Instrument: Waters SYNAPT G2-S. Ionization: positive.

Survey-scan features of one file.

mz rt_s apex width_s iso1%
533.319 631 1.4e4 9 26
555.243 631 2.9e3 10 -
209.130 631 2.2e3 7 21
1082.656 631 6.8e2 2 58
1069.525 631 5.6e2 1 69
1053.545 631 5.3e2 3 -
569.204 631 9.6e2 5 -
155.084 631 5.5e2 4 -
1048.606 631 2.5e3 5 57
500.287 631 9.2e2 1 -
536.232 631 5.5e2 2 -
227.141 631 8.1e2 7 -
1054.561 631 7.8e2 6 -
319.239 632 2.1e3 8 -
413.261 632 1.0e3 2 -
560.256 632 1.0e3 11 29
534.187 632 6.1e2 1 -
569.207 632 9.2e2 1 -
502.254 632 5.8e2 6 39
462.262 633 8.0e4 9 22
554.240 633 9.5e3 11 -
538.274 633 6.9e3 13 25
481.275 633 5.7e3 10 -
551.193 633 1.7e3 9 -
570.210 633 1.2e3 9 44
338.252 633 1.2e3 9 -
556.247 633 7.7e2 2 -
500.289 633 6.3e2 6 -
556.242 633 8.5e2 10 -
533.184 633 6.2e2 2 -
1049.622 634 5.3e2 2 46
320.242 634 6.0e2 1 -
539.272 638 6.8e2 2 -
482.276 640 5.5e2 3 -
84.959 643 6.7e2 8 -
113.962 643 5.4e2 3 -
555.250 645 5.2e2 1 -
516.296 648 5.5e2 1 -
480.273 649 6.9e2 4 -
554.241 650 5.5e2 2 33
279.090 654 5.3e2 1 -
113.963 657 5.4e2 6 -
411.016 657 1.3e3 15 26
84.959 659 9.1e2 13 -
396.539 660 5.6e2 1 24
411.515 660 5.4e2 4 -
137.986 664 5.5e2 10 -
437.470 665 6.5e2 2 -
96.960 666 1.1e3 17 -
396.539 668 6.2e2 3 -
137.986 676 6.0e2 2 -
524.335 680 7.4e2 2 22
487.312 681 7.8e2 4 43
545.312 681 8.3e2 1 -
505.321 681 7.7e2 4 37
523.332 681 1.9e3 4 -
469.299 681 6.0e2 3 -
84.959 699 7.3e2 18 -
411.015 702 1.1e3 2 30
437.470 707 5.6e2 1 -
84.959 711 7.4e2 9 -
488.292 732 2.1e4 8 24
319.239 732 7.6e3 8 24
252.632 732 2.8e3 9 36
717.934 732 2.4e3 8 72
950.586 732 1.9e3 6 84
243.627 732 1.8e3 8 24
295.203 732 1.2e3 8 -
234.622 732 1.2e3 8 -
501.212 732 1.2e3 8 -
213.161 732 1.0e3 8 -
159.115 732 7.3e2 7 -
295.239 732 6.7e2 8 -
1183.236 732 6.1e2 4 -
412.280 734 2.0e5 8 24
430.290 734 1.2e5 8 24
948.641 734 1.0e5 6 56
931.615 734 6.7e4 6 57
448.301 734 3.2e4 8 25
337.249 734 2.6e4 8 19
466.311 734 2.4e4 8 24
953.596 734 7.9e3 8 47
209.130 734 6.4e3 8 18
969.563 734 3.6e3 8 53
485.284 734 3.3e3 9 58
165.068 734 2.5e3 8 19
179.083 734 2.3e3 8 8
227.140 734 2.1e3 8 23
984.526 734 2.0e3 6 96
141.068 734 1.9e3 6 -
183.115 734 1.8e3 8 15
128.061 734 1.8e3 8 -
199.146 734 1.6e3 8 22
178.076 734 1.6e3 8 -
169.099 734 1.6e3 6 -
155.084 734 1.5e3 7 11
152.061 734 1.3e3 8 -
157.100 734 1.3e3 6 15
153.068 734 1.3e3 6 -
225.161 734 1.1e3 8 22
223.146 734 1.1e3 8 18
142.075 734 1.1e3 6 -
171.115 734 9.8e2 7 18
181.099 734 8.7e2 7 -
143.084 734 8.6e2 6 -
197.130 734 8.6e2 6 -
194.107 734 8.4e2 7 -
145.100 734 8.0e2 6 -
167.084 734 7.8e2 6 -
115.053 734 7.5e2 7 -
195.115 734 7.3e2 8 -
193.099 734 7.2e2 7 -
237.161 734 7.1e2 8 26
293.224 734 7.0e2 6 -
154.075 734 6.2e2 6 -
241.156 734 6.0e2 8 -
170.105 734 5.8e2 4 -
394.269 734 5.5e2 9 36
227.176 734 5.4e2 8 -
156.091 734 5.2e2 7 -
211.146 734 1.7e3 6 -
975.578 734 6.4e2 6 40
243.172 734 5.7e2 8 -
1020.500 734 5.6e2 6 39
241.192 734 5.2e2 6 -
519.222 735 1.7e3 9 -
185.131 735 8.2e2 6 16
504.259 736 9.8e3 9 22
520.228 736 1.6e3 9 29
483.201 736 1.2e3 8 27
510.274 736 8.1e2 9 23
338.256 737 8.4e2 2 -
279.090 739 5.2e2 2 -
413.280 742 5.2e2 1 26
279.091 757 6.1e2 2 -
84.959 758 8.1e2 20 -
437.472 775 6.4e2 2 -
316.245 784 7.2e3 4 21
84.959 791 6.4e2 8 -
411.016 797 9.4e2 3 37
1052.497 804 5.6e2 1 81
487.261 804 5.8e2 3 32
466.279 804 9.4e3 11 6
517.190 804 7.0e2 2 -
339.265 804 2.3e3 7 25
544.262 804 9.9e2 8 25
467.192 805 5.4e2 3 -
467.280 805 1.6e3 9 -
535.199 805 1.5e3 10 -
1052.502 805 6.0e2 4 -
482.288 805 7.6e3 11 -
522.280 805 6.1e3 14 -
500.298 805 4.2e3 10 35
251.616 805 7.3e2 6 -
999.590 805 1.0e4 6 53
538.246 805 1.0e4 12 -
201.162 805 5.9e2 6 -
768.918 805 5.9e2 4 38
464.278 806 1.4e5 11 25
1021.570 806 1.6e3 6 68
553.209 806 1.6e3 13 -
1054.563 806 7.2e2 8 76
504.269 806 1.3e3 10 -
208.062 806 6.3e2 7 -
539.249 806 2.7e3 11 -
486.259 806 1.7e3 10 -
1037.539 806 8.0e2 3 -
556.217 806 7.5e2 6 -
536.203 806 6.8e2 2 -
524.286 806 5.2e2 3 -
321.254 806 1.0e3 5 -
523.283 807 1.9e3 12 -
354.168 807 6.3e2 3 -
487.263 807 6.2e2 4 -
483.291 807 2.1e3 10 34
502.226 807 6.4e2 5 41
517.325 807 1.8e3 8 -
540.255 807 7.4e2 3 -
540.246 808 9.0e2 11 -
1002.594 808 5.5e2 3 -
1054.549 808 5.2e2 2 -
554.214 808 1.2e3 6 -
518.195 809 7.7e2 10 -
396.539 810 5.6e2 6 31
411.515 810 5.2e2 1 -
448.300 810 7.0e2 5 -
430.290 810 5.7e2 3 -
524.281 811 5.3e2 3 -
544.253 813 5.9e2 2 -
411.015 815 1.0e3 13 -
96.960 821 9.4e2 25 -
466.274 822 6.9e2 1 12
522.280 825 5.5e2 6 -
396.539 833 6.4e2 4 -
411.016 838 1.1e3 6 -
84.959 842 7.2e2 7 -
396.540 843 6.5e2 5 -
1022.585 845 1.0e3 3 -
502.291 847 6.0e2 2 -
464.278 847 1.8e5 9 -
